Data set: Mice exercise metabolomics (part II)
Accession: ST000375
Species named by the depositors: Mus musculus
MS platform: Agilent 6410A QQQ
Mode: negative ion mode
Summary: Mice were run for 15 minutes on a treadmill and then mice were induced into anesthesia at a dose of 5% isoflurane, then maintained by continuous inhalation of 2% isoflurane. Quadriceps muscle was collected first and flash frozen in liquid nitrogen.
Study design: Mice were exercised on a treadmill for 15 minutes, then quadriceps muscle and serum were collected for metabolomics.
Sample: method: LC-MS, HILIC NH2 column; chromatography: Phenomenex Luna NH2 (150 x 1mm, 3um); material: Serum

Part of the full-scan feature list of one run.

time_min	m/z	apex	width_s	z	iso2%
9.57	258.923	4.1e3	157	-	-
9.59	263.056	2.8e3	194	1	-
9.74	345.090	2.7e3	106	-	-
9.77	325.024	2.4e3	13	-	-
9.81	154.948	2.9e3	28	-	-
9.82	283.264	3.4e3	21	1	-
9.84	248.046	3.0e3	30	-	-
9.87	232.926	5.6e3	201	-	-
9.89	258.921	2.7e3	7	-	-
9.92	325.020	3.0e3	18	-	-
9.96	255.235	7.4e3	188	-	-
9.97	157.125	3.1e3	73	-	-
9.99	261.059	4.8e3	178	-	-
10.01	208.938	1.2e4	15	-	-
10.06	258.923	3.3e3	152	-	-
10.06	345.091	2.9e3	149	-	-
10.16	247.043	2.2e4	197	-	-
10.36	285.102	2.8e3	56	-	-
10.37	248.045	3.2e3	160	-	-
10.97	325.025	2.6e3	11	-	-
11.01	134.896	3.1e3	276	-	-
11.09	249.042	7.6e3	10	-	-
11.22	274.054	4.1e3	222	-	-
11.22	199.806	2.5e3	95	-	-
11.24	141.019	5.4e3	120	-	-
11.44	285.102	2.3e3	50	-	-
11.49	59.016	2.6e3	113	-	-
11.79	157.125	2.3e3	132	-	-
11.91	195.813	4.8e3	166	-	-
12.09	274.054	3.4e3	24	-	-
12.36	199.807	2.7e3	31	-	-
12.46	134.896	3.8e3	138	-	-
12.54	325.021	3.6e3	177	-	-
12.69	345.091	2.5e3	56	-	-
12.71	162.841	3.1e3	135	-	-
12.77	274.054	3.2e3	34	-	-
12.77	261.057	2.9e3	7	-	-
12.84	199.805	2.7e3	12	-	-
12.89	283.268	2.4e3	8	-	-
12.92	172.960	8.1e3	386	-	-
